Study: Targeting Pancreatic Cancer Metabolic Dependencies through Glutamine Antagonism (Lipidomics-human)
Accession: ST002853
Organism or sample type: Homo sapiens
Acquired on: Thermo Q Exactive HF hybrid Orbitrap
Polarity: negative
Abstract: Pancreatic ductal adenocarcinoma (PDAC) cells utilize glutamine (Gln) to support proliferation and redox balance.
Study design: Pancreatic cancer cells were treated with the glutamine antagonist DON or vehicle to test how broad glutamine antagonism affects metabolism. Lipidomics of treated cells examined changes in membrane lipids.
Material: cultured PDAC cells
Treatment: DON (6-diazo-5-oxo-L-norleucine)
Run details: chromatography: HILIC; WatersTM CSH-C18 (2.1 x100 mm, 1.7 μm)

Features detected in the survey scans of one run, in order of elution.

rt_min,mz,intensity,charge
7.63,301.9994,2.0e4,-
7.65,157.1224,2.8e4,-
7.65,267.0727,2.0e4,-
7.67,222.9138,2.9e4,-
7.67,281.1110,2.0e4,-
7.69,156.9422,7.2e4,-
7.69,215.0640,6.8e4,-
7.69,292.8902,3.1e4,-
7.69,121.0282,2.7e4,-
7.69,77.7675,2.4e4,-
7.72,121.4725,3.0e4,-
7.72,121.5166,2.6e4,-
7.72,77.7451,2.5e4,-
7.72,94.9914,2.4e4,-
7.72,121.4945,2.2e4,-
7.72,77.7679,2.1e4,-
7.74,77.7451,2.0e4,-
7.74,485.9771,2.0e4,-
7.76,121.5172,2.2e4,-
7.78,162.9592,4.0e4,-
7.78,77.7682,2.2e4,-
7.78,121.4954,2.2e4,-
7.80,137.1321,4.3e4,-
7.80,77.7688,3.0e4,-
7.80,290.1800,3.0e4,-
7.80,122.9661,2.9e4,-
7.80,76.9809,2.4e4,-
7.80,77.7808,2.3e4,-
7.80,270.0264,2.0e4,-
7.80,212.0074,2.0e4,-
7.82,187.0716,5.9e4,1
7.82,164.0709,5.6e4,-
7.82,109.0394,4.4e4,-
7.82,115.0502,3.4e4,-
7.82,117.9272,3.2e4,-
7.82,170.9957,2.9e4,-
7.82,199.0756,2.7e4,-
7.84,121.4734,3.8e4,-
7.84,210.0106,3.5e4,-
7.84,116.0337,3.1e4,-
7.84,121.4964,3.0e4,-
7.84,77.7459,2.8e4,-
7.84,173.9566,2.8e4,-
7.84,188.9383,2.3e4,-
7.84,170.0784,2.3e4,-
7.84,148.0426,2.1e4,-
7.84,121.4516,2.0e4,-
7.86,94.9629,8.3e4,-
7.86,269.0537,7.7e4,1
7.86,121.5170,4.5e4,-
7.86,125.0343,4.2e4,-
7.86,204.0544,3.2e4,-
7.86,115.0498,3.2e4,-
7.86,145.0502,3.1e4,-
7.86,304.0515,2.9e4,-
7.86,136.0996,2.9e4,-
7.86,77.7678,2.5e4,-
7.86,77.7349,2.3e4,-
7.86,125.9933,2.0e4,-
7.89,77.7471,3.3e4,-
7.89,165.0184,3.2e4,-
7.89,76.9569,2.2e4,-
7.91,94.9957,7.4e4,-
7.91,378.1141,6.4e4,1
7.91,121.4753,4.3e4,-
7.91,192.0328,3.6e4,-
7.91,77.7691,3.5e4,-
7.91,121.5201,3.3e4,-
7.91,229.0068,3.3e4,-
7.91,104.0337,2.9e4,-
7.91,226.9517,2.2e4,-
7.91,77.7814,2.2e4,-
7.93,159.0400,7.4e4,-
7.93,380.1297,5.3e4,1
7.93,215.8367,4.2e4,-
7.93,137.0740,3.7e4,-
7.93,77.7462,3.2e4,-
7.93,360.9890,2.3e4,-
7.93,125.9927,2.3e4,-
7.93,126.0434,2.1e4,-
7.93,121.5404,1.9e4,-
7.95,337.0432,9.6e4,1
7.95,146.0136,6.2e4,-
7.95,301.1194,3.5e4,-
7.95,217.8347,2.4e4,-
7.95,235.9536,2.0e4,-
7.98,98.0233,1.1e5,-
7.98,258.9201,3.9e4,-
7.98,104.0340,3.3e4,-
7.98,168.0273,2.3e4,-
7.98,77.7706,1.9e4,-
7.98,485.9851,1.9e4,-
8.00,94.9626,8.2e4,-
8.00,317.0774,2.4e4,-
8.00,84.0442,2.0e4,-
8.00,121.4526,2.0e4,-
8.02,231.0225,4.8e4,-
8.02,149.0455,4.0e4,-
8.02,121.4741,3.7e4,-
8.02,209.0226,3.1e4,-
